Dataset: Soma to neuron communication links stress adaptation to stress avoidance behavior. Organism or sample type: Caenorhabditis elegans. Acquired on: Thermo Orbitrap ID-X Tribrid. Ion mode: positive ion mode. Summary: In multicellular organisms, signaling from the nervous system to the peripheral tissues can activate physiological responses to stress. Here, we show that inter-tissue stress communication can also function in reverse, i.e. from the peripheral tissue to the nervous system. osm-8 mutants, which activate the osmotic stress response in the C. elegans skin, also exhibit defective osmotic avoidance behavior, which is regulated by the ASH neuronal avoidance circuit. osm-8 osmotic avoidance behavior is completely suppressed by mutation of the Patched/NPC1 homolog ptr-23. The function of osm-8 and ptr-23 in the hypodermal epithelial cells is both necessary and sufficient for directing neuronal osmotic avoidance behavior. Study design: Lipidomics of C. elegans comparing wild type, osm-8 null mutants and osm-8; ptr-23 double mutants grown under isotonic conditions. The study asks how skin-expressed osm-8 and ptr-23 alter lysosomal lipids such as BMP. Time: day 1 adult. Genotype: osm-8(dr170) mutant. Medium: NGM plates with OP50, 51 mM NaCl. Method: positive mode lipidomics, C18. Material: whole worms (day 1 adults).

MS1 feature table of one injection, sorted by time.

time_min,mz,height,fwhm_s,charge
0.65,298.097,5.7e5,6,-
0.65,818.359,5.3e5,5,-
0.65,284.161,4.1e5,5,-
0.65,344.228,3.5e5,6,-
0.65,289.092,2.8e5,8,-
0.65,352.160,2.8e5,12,-
0.65,490.264,2.5e5,8,-
0.65,257.175,1.6e5,6,-
0.65,442.316,1.1e5,11,-
0.67,399.155,8.6e5,8,-
0.67,446.238,5.2e5,6,-
0.67,283.175,4.1e5,6,-
0.67,432.280,3.8e5,6,-
0.67,388.254,3.7e5,6,-
0.67,504.280,3.3e5,20,-
0.67,532.291,3.3e5,6,-
0.67,476.306,2.6e5,6,-
0.67,346.259,2.5e5,23,-
0.67,370.259,1.7e5,6,-
0.70,255.243,6.8e5,6,-
0.70,350.181,6.6e5,11,-
0.70,270.218,4.1e5,8,-
0.70,349.135,3.6e5,6,-
0.70,474.306,2.8e5,8,-
0.70,391.252,2.5e5,8,-
0.70,273.217,2.0e5,8,-
0.70,532.347,2.0e5,8,-
0.70,412.306,1.1e5,6,-
0.72,271.238,8.6e5,8,-
0.72,541.327,6.8e5,8,-
0.72,501.295,6.5e5,8,1
0.72,599.369,5.6e5,6,-
0.72,253.227,5.1e5,9,-
0.72,558.342,4.6e5,11,-
0.72,269.222,4.5e5,14,-
0.72,262.238,4.5e5,6,-
0.72,477.380,4.3e5,6,-
0.72,261.131,4.3e5,6,-
0.72,353.145,4.1e5,8,-
0.72,255.207,3.8e5,12,-
0.72,284.233,3.6e5,6,-
0.72,557.322,3.6e5,6,-
0.72,546.342,3.5e5,6,-
0.72,356.269,3.3e5,6,-
0.72,525.296,3.1e5,6,-
0.72,555.343,2.9e5,6,-
0.72,269.259,2.4e5,8,-
0.72,253.191,2.2e5,15,-
0.72,339.179,1.9e5,14,-
0.72,472.290,1.8e5,12,-
0.75,314.196,7.1e5,9,-
0.75,257.222,5.4e5,11,-
0.75,482.236,5.2e5,6,-
0.75,328.212,4.6e5,9,-
0.75,435.333,4.2e5,9,-
0.75,317.136,4.1e5,9,-
0.75,272.196,4.1e5,9,-
0.75,382.220,3.3e5,9,-
0.75,309.168,2.2e5,18,-
0.75,251.126,2.1e5,14,-
0.75,329.157,1.8e5,15,-
0.75,462.260,1.1e5,12,-
0.77,274.176,9.0e5,6,-
0.77,278.185,8.4e5,9,2
0.77,265.196,7.6e5,6,-
0.77,285.253,6.0e5,8,-
0.77,258.242,4.8e5,9,-
0.77,283.238,3.3e5,15,-
0.77,258.170,3.2e5,14,-
0.77,455.348,2.9e5,8,-
0.77,267.206,2.3e5,11,-
0.77,281.259,2.1e5,9,-
0.77,269.136,1.9e5,18,-
0.77,293.191,1.7e5,8,-
0.77,399.199,1.6e5,17,-
0.77,311.269,1.6e5,8,-
0.77,251.212,1.5e5,8,-
0.77,293.136,1.5e5,6,-
0.80,270.243,1.0e6,6,-
0.80,300.217,8.7e5,6,-
0.80,298.201,7.1e5,12,-
0.80,386.290,6.5e5,8,-
0.80,267.156,5.6e5,6,-
0.80,315.204,4.7e5,6,-
0.80,310.165,4.3e5,6,-
0.80,284.258,4.0e5,11,-
0.80,274.237,3.0e5,14,-
0.80,412.767,2.9e5,8,-
0.80,292.227,2.2e5,14,-
0.80,297.254,2.2e5,11,-
0.80,271.202,2.1e5,11,-
0.80,285.217,2.1e5,14,-
0.80,483.343,2.1e5,12,-
0.80,299.269,1.7e5,8,-
0.80,296.258,1.7e5,17,-
0.80,473.275,1.7e5,12,-
0.80,281.222,1.7e5,9,-
0.80,312.253,1.3e5,15,-
0.80,559.346,1.2e5,11,-
0.80,397.183,1.2e5,14,-
0.82,326.305,1.0e6,6,-
0.82,399.155,8.2e5,8,-
0.82,284.185,8.0e5,6,-
0.82,724.510,7.5e5,8,-
0.82,602.369,7.3e5,6,-
0.82,372.274,7.3e5,8,-
0.82,273.167,7.2e5,9,-
0.82,256.227,5.5e5,17,-
0.82,402.285,5.3e5,12,-
0.82,322.212,5.1e5,5,-
0.82,290.232,4.2e5,8,-
0.82,282.279,4.2e5,5,-
0.82,260.185,4.2e5,9,-
0.82,288.217,3.4e5,20,-
0.82,254.211,3.3e5,23,-
0.82,274.201,3.1e5,15,-
0.82,342.227,2.7e5,9,-
0.82,297.142,2.3e5,9,-
0.82,415.197,2.2e5,11,-
0.82,268.190,2.0e5,17,-
0.82,252.232,1.8e5,9,-
0.82,398.290,1.7e5,24,-
0.82,282.170,1.6e5,20,-
0.82,323.183,1.5e5,17,-
0.85,406.785,7.3e5,8,2
0.85,610.380,5.7e5,6,-
0.85,268.263,3.6e5,6,-
0.85,356.243,2.8e5,35,-
0.85,265.180,2.6e5,24,-
0.85,284.222,2.1e5,18,-
0.85,912.579,2.1e5,8,-
0.85,364.196,1.4e5,6,-
0.87,743.432,9.5e5,9,1
0.87,456.793,6.1e5,8,2
0.87,255.159,4.8e5,17,-
0.87,256.191,4.8e5,12,-
0.87,289.248,4.1e5,6,-
0.87,372.220,3.9e5,8,2
0.87,286.237,3.6e5,15,-
0.87,812.563,3.6e5,14,1
0.87,266.211,2.5e5,14,-
0.87,486.306,2.1e5,8,-
0.87,250.118,1.9e5,8,-
0.87,374.290,1.9e5,15,-
0.87,466.265,1.7e5,6,-
0.87,327.253,1.7e5,11,-
0.87,304.248,1.5e5,14,-
0.87,293.173,1.4e5,11,-
0.87,287.185,1.1e5,12,-
0.87,379.216,9.8e4,9,-
0.90,253.180,7.0e5,18,-
0.90,269.175,5.8e5,17,-
0.90,306.206,4.5e5,15,-
0.90,256.209,4.3e5,8,-
0.90,316.248,4.2e5,15,-
0.90,302.232,3.8e5,23,-
0.90,270.279,3.5e5,8,-
0.90,409.281,3.4e5,6,-
0.90,326.269,2.3e5,8,-
0.90,252.196,2.1e5,18,-
0.90,318.264,2.1e5,11,-
0.90,297.169,2.0e5,12,-
0.90,394.244,1.9e5,12,-
0.90,254.175,1.7e5,17,-
0.90,414.285,1.5e5,9,-
0.93,272.222,6.5e5,15,-
0.93,250.180,5.3e5,9,-
0.93,279.195,4.0e5,21,-
0.93,297.206,3.8e5,21,-
0.93,271.190,3.7e5,26,-
0.93,328.248,3.4e5,15,-
0.93,635.367,3.4e5,5,-
0.93,298.238,2.9e5,26,-
0.93,384.274,2.1e5,14,-
0.93,279.159,2.0e5,14,-
0.93,302.269,1.9e5,17,-
0.93,355.248,1.8e5,11,-
0.93,360.202,1.7e5,14,-
0.93,266.175,1.6e5,12,-
0.93,508.266,1.6e5,8,-
0.93,261.110,1.5e5,6,-
0.93,414.248,1.3e5,8,-
0.93,392.264,1.3e5,9,-
0.95,434.780,8.6e5,8,2
0.95,499.374,6.1e5,12,-
0.95,316.238,5.7e5,8,-
0.95,598.373,5.3e5,8,-
0.95,267.195,4.5e5,21,-
0.95,868.552,4.1e5,8,-
0.95,730.442,3.6e5,8,-
0.95,253.143,3.1e5,21,-
0.95,326.232,2.5e5,11,-
0.95,379.270,2.3e5,12,-
0.95,313.201,2.3e5,15,-
0.95,360.274,2.0e5,23,-
0.95,327.217,1.9e5,14,-
0.95,332.279,1.8e5,17,-
0.95,301.164,1.8e5,18,-
0.95,339.216,1.7e5,18,-
0.95,428.300,1.7e5,9,-
0.95,430.316,1.6e5,11,-
0.95,253.216,1.6e5,8,-
0.95,312.217,1.2e5,11,-
0.95,494.295,1.0e5,11,-
0.98,255.195,9.2e5,17,-
0.98,605.285,8.1e5,6,-
0.98,288.253,5.6e5,18,-
0.98,621.372,4.9e5,9,1
0.98,299.185,4.5e5,9,-
0.98,467.250,3.4e5,8,-
0.98,265.191,2.8e5,8,-
0.98,334.222,2.6e5,23,-
0.98,256.850,2.4e5,9,-
0.98,359.206,2.3e5,9,-
0.98,370.295,1.9e5,12,-
0.98,314.269,1.7e5,24,-
0.98,332.170,1.6e5,17,-
0.98,448.291,1.6e5,12,-
0.98,273.206,1.4e5,9,-
0.98,277.216,1.4e5,9,-
0.98,269.247,1.1e5,12,-
1.00,368.352,9.1e5,6,-
1.00,698.389,5.8e5,15,-
1.00,279.093,4.2e5,6,-
1.00,262.201,4.2e5,14,-
1.00,257.211,3.8e5,11,-
1.00,285.206,3.4e5,17,-
1.00,325.237,3.3e5,47,-
1.00,428.227,2.9e5,6,-
1.00,357.049,2.3e5,11,-
1.00,352.233,2.0e5,9,-
1.00,264.159,2.0e5,9,-
1.00,323.221,2.0e5,18,-
1.00,369.263,1.4e5,11,-
1.00,414.321,1.2e5,12,-
1.00,408.259,1.2e5,11,-
1.03,295.154,6.1e5,14,-
1.03,317.136,5.9e5,12,-
1.03,344.243,3.8e5,21,-
1.03,287.175,3.6e5,8,-
1.03,701.379,3.0e5,8,-
1.03,330.264,2.6e5,20,-
1.03,370.259,1.8e5,17,-
1.03,446.311,1.6e5,14,-
1.05,838.542,1.0e6,11,1
1.05,281.211,4.2e5,49,-
1.05,324.326,4.1e5,8,-
1.05,339.253,3.4e5,70,-
1.05,311.222,3.1e5,49,-
1.05,293.211,2.9e5,53,-
1.05,337.273,2.1e5,9,-
1.08,340.212,7.0e5,15,-
1.08,504.348,6.6e5,17,2
1.08,452.226,6.4e5,9,-
1.08,460.290,5.0e5,17,-
1.08,434.312,5.0e5,11,-
1.08,269.211,4.8e5,21,-
1.08,731.340,4.3e5,11,-
1.08,328.284,3.4e5,12,-
1.08,457.295,3.1e5,6,-
1.08,459.298,3.0e5,6,-
1.08,341.232,2.1e5,32,-
1.08,307.190,2.0e5,15,-
1.10,398.241,9.7e5,9,-
1.10,504.323,9.1e5,18,-
1.10,453.209,6.0e5,12,-
1.10,812.446,5.6e5,6,-
1.10,533.148,3.6e5,15,-
1.10,520.275,3.5e5,11,-
1.10,460.248,3.2e5,11,-
1.10,353.268,2.6e5,35,-
1.10,335.258,2.3e5,43,-
1.10,400.305,1.9e5,35,-
1.13,545.322,9.5e5,21,1
1.13,340.248,6.1e5,6,-
1.13,502.264,5.4e5,12,-
1.13,358.222,5.1e5,14,-
1.13,463.801,4.0e5,15,2
1.13,818.359,3.4e5,9,-
1.13,486.285,3.0e5,11,-
1.13,263.200,2.1e5,41,-
1.15,432.222,9.7e5,15,-
1.15,277.107,8.4e5,14,-
1.15,531.152,7.4e5,17,-
1.15,279.122,6.6e5,14,-
1.15,297.133,4.7e5,18,-
1.15,447.257,4.3e5,17,-
1.15,290.211,3.6e5,17,-
1.15,415.437,3.5e5,15,-
1.15,513.179,3.4e5,17,-
1.15,912.578,3.1e5,14,-
1.15,458.242,2.9e5,9,-
1.18,415.188,9.9e5,14,-
1.18,415.240,8.9e5,12,-
1.18,356.279,8.7e5,9,-
1.18,507.281,6.9e5,12,-
1.18,432.213,5.8e5,15,-
1.18,267.159,4.2e5,75,-
1.18,341.196,3.7e5,37,-
1.18,402.248,3.5e5,73,-
1.18,281.175,3.2e5,49,-
1.18,926.594,3.2e5,15,-
1.18,398.326,2.8e5,40,-
1.18,446.238,2.5e5,9,-
1.18,299.221,2.4e5,32,-
1.18,383.278,1.6e5,21,-
1.21,467.348,8.8e5,6,-
1.21,250.118,7.8e5,9,-
1.21,472.269,6.4e5,9,-
1.21,530.344,6.1e5,6,-
1.21,435.198,5.1e5,9,-
1.21,384.311,4.2e5,21,-
1.21,476.264,3.8e5,14,-
1.21,414.983,3.7e5,14,-
1.21,757.448,3.1e5,18,-
1.21,286.201,1.8e5,14,-
1.23,268.227,7.1e5,9,-
1.23,264.196,4.4e5,12,-
1.23,304.175,3.4e5,458,-
1.23,263.128,2.6e5,18,-
1.26,501.295,6.0e5,18,-
1.26,431.206,3.6e5,18,-
1.26,502.280,3.2e5,29,-
1.26,598.382,3.0e5,14,-
1.26,428.337,2.3e5,38,-
1.28,334.238,6.0e5,6,-
1.28,397.798,2.6e5,6,-
1.28,313.237,2.4e5,46,-
1.28,254.211,2.3e5,6,-
1.28,309.206,2.2e5,34,-
1.28,353.232,2.0e5,14,-
1.28,339.216,1.4e5,34,-
1.31,283.190,5.5e5,14,-
1.31,283.227,4.3e5,29,-
1.31,297.242,4.3e5,53,-
1.31,321.242,3.9e5,34,-
1.31,295.190,2.5e5,53,-
1.31,293.247,2.5e5,31,-
1.31,255.159,2.4e5,239,-
1.31,404.219,2.2e5,11,-
1.31,330.227,2.0e5,52,-
1.31,381.300,1.6e5,26,-
1.31,548.876,1.6e5,18,-
1.31,346.259,1.5e5,17,-
1.31,365.268,1.5e5,30,-
1.31,261.185,1.1e5,11,-
1.31,307.190,1.1e5,12,-
1.31,323.185,1.1e5,44,-
1.33,307.227,4.7e5,15,1
1.33,504.280,2.6e5,9,-
1.33,409.175,2.3e5,6,-
1.33,270.243,2.3e5,8,-
1.33,344.243,1.8e5,44,-
1.33,272.186,1.7e5,49,-
1.33,598.884,1.6e5,12,-
1.33,474.297,1.5e5,6,-
1.33,277.216,1.3e5,49,-
1.33,291.232,1.3e5,50,-
1.33,341.269,1.2e5,43,-
1.33,442.316,1.1e5,15,-
1.33,355.248,1.0e5,35,-
1.36,743.432,6.2e5,8,1
1.36,513.809,3.9e5,23,-
1.36,279.232,2.5e5,69,-
1.36,1026.611,2.4e5,18,1
1.36,289.216,1.8e5,11,-
1.36,426.358,1.3e5,49,-
1.36,322.180,1.2e5,6,-
1.36,307.248,1.1e5,6,-
1.36,886.327,1.1e5,8,-
1.38,336.202,4.1e5,458,-
1.38,641.437,3.0e5,11,1
1.38,430.270,3.0e5,11,1
1.38,611.390,3.0e5,11,-
1.38,370.295,2.8e5,20,-
1.38,316.175,2.5e5,55,-
1.38,301.165,2.0e5,431,-
1.38,370.331,1.5e5,46,-
1.38,359.206,1.4e5,135,-
1.38,636.360,1.2e5,9,-
1.38,330.264,1.2e5,46,-
1.38,457.222,1.1e5,6,-
1.38,388.306,1.1e5,41,-
1.38,724.412,1.1e5,9,-
1.41,265.216,4.4e5,15,1
1.41,546.270,2.2e5,12,-
1.41,628.296,2.1e5,9,-
1.41,426.321,2.0e5,17,-
1.41,474.249,2.0e5,11,-
1.41,364.188,1.7e5,8,-
1.41,297.170,1.7e5,59,-
1.41,409.331,1.6e5,32,-
1.41,266.211,1.6e5,14,-
1.41,359.179,1.3e5,15,-
1.41,441.209,1.3e5,114,-
1.41,360.274,1.2e5,43,-
1.41,292.227,1.1e5,24,-
1.41,384.274,9.8e4,35,-
1.43,304.300,4.4e5,9,-
1.43,295.227,3.6e5,73,-
